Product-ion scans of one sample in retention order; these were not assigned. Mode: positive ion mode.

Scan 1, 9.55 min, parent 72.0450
m/z | int
55.0549 | 100.0
72.0449 | 66.1
57.0580 | 29.2
55.0185 | 8.0
56.0502 | 6.5
54.0345 | 6.1
53.0393 | 5.5

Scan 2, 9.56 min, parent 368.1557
m/z | int
368.1551 | 100.0
353.1318 | 23.9
352.1245 | 3.5
338.1090 | 3.0
60.0816 | 1.3
339.1166 | 1.0

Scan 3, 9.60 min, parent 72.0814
m/z | int
72.0813 | 100.0
55.0549 | 31.6
57.0580 | 11.1
55.0186 | 3.5
53.0393 | 1.6
54.0346 | 1.6
56.0501 | 1.5

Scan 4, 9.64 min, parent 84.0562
m/z | int
57.0535 | 100.0
84.0562 | 66.2
56.0502 | 59.4

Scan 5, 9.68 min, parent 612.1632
m/z | int
225.0426 | 100.0
299.0610 | 93.9
355.0695 | 56.2
223.0635 | 47.0
91.0578 | 45.0
285.0090 | 26.2
297.0821 | 23.4
73.0473 | 22.3
283.0297 | 20.8
227.0218 | 20.2
266.9977 | 15.0
114.0735 | 13.8
268.9777 | 13.2
281.0499 | 11.3
371.1002 | 9.8
69.9561 | 8.7
167.0556 | 3.2

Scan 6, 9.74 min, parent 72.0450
m/z | int
55.0549 | 100.0
72.0449 | 51.0
57.0580 | 37.2
55.0186 | 9.1
56.0502 | 6.7
54.0345 | 5.5
53.0393 | 4.5
70.0657 | 3.5

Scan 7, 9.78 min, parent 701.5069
m/z | int
701.5061 | 100.0
459.3192 | 33.6
375.1858 | 19.2
376.1732 | 9.2
431.2491 | 8.8
589.3837 | 8.1
460.3016 | 5.2
302.1729 | 4.9
320.1837 | 3.6
301.1147 | 3.3
319.1274 | 3.3
313.1896 | 2.9
347.1912 | 2.9
695.1441 | 2.6
416.2432 | 2.5
306.2023 | 2.4
399.3743 | 2.3
201.2125 | 2.2
246.2669 | 2.2
85.0763 | 2.2
90.0483 | 2.2
154.0688 | 2.0

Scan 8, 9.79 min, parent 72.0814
m/z | int
72.0813 | 100.0
55.0549 | 31.2
57.0580 | 12.0
55.0186 | 3.5
56.0502 | 2.4
54.0345 | 1.8
53.0393 | 1.3
70.0657 | 1.1

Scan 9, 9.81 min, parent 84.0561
m/z | int
57.0535 | 100.0
84.0561 | 59.2
56.0502 | 56.0

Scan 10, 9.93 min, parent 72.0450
m/z | int
55.0550 | 100.0
72.0449 | 58.1
57.0580 | 35.1
55.0186 | 9.1
56.0501 | 6.6
54.0346 | 6.3
70.0657 | 4.3

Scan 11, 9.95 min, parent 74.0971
m/z | int
74.0970 | 100.0
56.0502 | 54.6
57.0342 | 2.8
57.0706 | 2.5

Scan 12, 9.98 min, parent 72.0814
m/z | int
72.0813 | 100.0
55.0550 | 26.1
57.0580 | 10.7
55.0185 | 3.3
56.0501 | 2.0
53.0393 | 1.2
70.0657 | 1.0

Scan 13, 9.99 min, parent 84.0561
m/z | int
57.0535 | 100.0
84.0563 | 54.7
56.0502 | 54.4
67.0297 | 3.5

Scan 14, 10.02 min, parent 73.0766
m/z | int
73.0765 | 100.0
56.0502 | 59.0

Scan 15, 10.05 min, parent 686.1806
m/z | int
355.0694 | 100.0
225.0427 | 94.5
299.0611 | 93.9
91.0578 | 69.2
223.0634 | 38.0
285.0095 | 36.1
371.1002 | 33.4
73.0473 | 31.5
227.0219 | 27.7
283.0300 | 24.1
429.0878 | 22.3
266.9985 | 21.9
114.0738 | 20.5
268.9786 | 18.7
281.0498 | 17.2
297.0816 | 17.0
359.0288 | 11.4
373.0811 | 5.1
167.0551 | 3.4
149.0453 | 3.3
303.0186 | 3.2

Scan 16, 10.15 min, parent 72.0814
m/z | int
72.0813 | 100.0
55.0550 | 28.2
57.0580 | 11.7
55.0186 | 4.0
56.0501 | 1.8
70.0657 | 1.4
53.0393 | 1.1
54.0345 | 1.0

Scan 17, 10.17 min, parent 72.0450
m/z | int
55.0550 | 100.0
72.0450 | 45.1
57.0580 | 37.7
55.0186 | 14.0
56.0502 | 7.4
54.0346 | 5.7
70.0657 | 5.5
53.0393 | 3.8

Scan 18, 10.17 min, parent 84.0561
m/z | int
57.0535 | 100.0
84.0563 | 65.5
56.0502 | 57.1
67.0298 | 4.1
67.0548 | 3.7

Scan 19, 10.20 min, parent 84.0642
m/z | int
57.0535 | 100.0
84.0642 | 72.0
56.0502 | 53.3
67.0549 | 3.3
67.0295 | 3.2

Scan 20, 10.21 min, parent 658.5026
m/z | int
658.5007 | 100.0
434.2523 | 11.8
546.3749 | 10.4
322.1259 | 5.0
297.2069 | 1.7
227.0908 | 1.4
477.3171 | 1.4
416.2396 | 1.3
304.1165 | 1.3
539.8319 | 1.3
246.9741 | 1.2
59.0497 | 1.0
334.2350 | 1.0
164.1032 | 1.0
148.1523 | 0.9
278.9874 | 0.9

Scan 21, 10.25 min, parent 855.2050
m/z | int
855.2044 | 100.0
91.0578 | 29.0
114.0736 | 10.7
133.0863 | 6.9
73.0475 | 6.5
278.1903 | 6.1
232.7872 | 5.0
235.2189 | 4.9
204.8917 | 4.8
78.9230 | 4.4

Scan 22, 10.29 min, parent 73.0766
m/z | int
73.0766 | 100.0
56.0502 | 64.6

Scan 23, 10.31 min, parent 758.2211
m/z | int
91.0578 | 100.0
299.0611 | 94.5
167.0552 | 49.3
73.0473 | 47.0
225.0425 | 41.3
114.0735 | 33.0
149.0446 | 30.2
359.0283 | 25.8
239.0947 | 23.2
429.0895 | 22.2
344.9753 | 21.2
283.0292 | 20.7
355.0695 | 18.9
281.0498 | 16.7
503.1077 | 15.8
415.0358 | 15.6
266.9987 | 11.9
221.0847 | 11.7
285.0084 | 10.3
268.9776 | 8.1
190.0712 | 6.6
322.0762 | 3.5
367.9930 | 3.0

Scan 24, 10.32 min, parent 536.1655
m/z | int
299.0611 | 100.0
91.0577 | 49.9
167.0554 | 41.1
73.0474 | 25.3
344.9763 | 24.2
149.0445 | 23.8
415.0386 | 22.2
225.0423 | 19.3
283.0301 | 16.8
114.0735 | 12.7
266.9993 | 12.6
281.0505 | 12.4
239.0950 | 10.0
503.1060 | 9.9
322.0768 | 7.9
190.0714 | 7.7
359.0302 | 4.4

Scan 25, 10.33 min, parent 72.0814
m/z | int
72.0813 | 100.0
55.0550 | 27.2
57.0580 | 11.3
55.0186 | 3.9
56.0501 | 2.1
70.0658 | 1.2
53.0393 | 1.2
54.0345 | 0.8

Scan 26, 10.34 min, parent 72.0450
m/z | int
55.0550 | 100.0
72.0450 | 41.2
57.0580 | 40.2
55.0186 | 14.3
56.0502 | 7.1
70.0659 | 5.9

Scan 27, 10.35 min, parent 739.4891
m/z | int
739.4791 | 100.0
575.4291 | 63.8
69.9705 | 21.0
463.3034 | 19.9
69.9664 | 8.6
308.1487 | 5.4
59.0499 | 5.1
328.8279 | 4.3
67.9432 | 3.8
282.8274 | 3.7
63.9698 | 3.6

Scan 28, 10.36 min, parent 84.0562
m/z | int
57.0536 | 100.0
84.0562 | 75.5
56.0502 | 60.4
67.0296 | 3.7
67.0549 | 3.6

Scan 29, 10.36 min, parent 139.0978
m/z | int
139.0977 | 100.0
122.0714 | 36.6
97.0763 | 33.7
56.0502 | 21.2
98.0717 | 17.5
112.0872 | 13.1
70.0658 | 12.8
98.0479 | 11.8
96.0811 | 10.8
57.0455 | 10.7
94.0655 | 9.4
111.0919 | 8.9
95.0606 | 8.7
81.0451 | 8.5
55.0549 | 8.5
98.0967 | 8.4
80.0500 | 8.4
122.0966 | 7.7
85.0512 | 5.0
121.0763 | 4.7
83.0609 | 4.6
54.0345 | 4.5
96.0560 | 4.4
72.0814 | 4.2
116.9723 | 3.9
57.0535 | 3.8
98.0797 | 3.6
69.0455 | 3.5
71.0611 | 3.5
124.0999 | 3.1
98.0603 | 3.0
57.0216 | 2.7
68.0501 | 2.4
112.0948 | 2.3
131.1456 | 2.2
97.0400 | 2.1

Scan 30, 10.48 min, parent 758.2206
m/z | int
299.0611 | 100.0
91.0578 | 88.8
73.0474 | 47.2
167.0553 | 46.5
114.0735 | 32.6
225.0427 | 32.6
359.0276 | 28.0
149.0448 | 27.4
239.0946 | 23.7
429.0877 | 22.8
355.0693 | 20.0
344.9756 | 19.0
415.0363 | 18.3
283.0298 | 16.1
281.0504 | 15.9
503.1072 | 13.4
266.9986 | 12.3
285.0090 | 11.7
221.0842 | 10.0
227.0219 | 7.6
268.9781 | 7.3
190.0711 | 5.9
342.9958 | 5.6
322.0766 | 4.8
324.9863 | 4.2
341.0158 | 4.2
367.9909 | 3.6
295.1023 | 3.4

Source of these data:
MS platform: Q Exactive Plus
Study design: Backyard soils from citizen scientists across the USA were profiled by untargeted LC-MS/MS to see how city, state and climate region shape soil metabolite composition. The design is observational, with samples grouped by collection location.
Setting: city: Oklahoma City
Extract: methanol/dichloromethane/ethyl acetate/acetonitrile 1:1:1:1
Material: backyard soil
State: OK
Method: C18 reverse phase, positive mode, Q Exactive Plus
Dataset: Universtiy of Oklahoma USA soils 2019
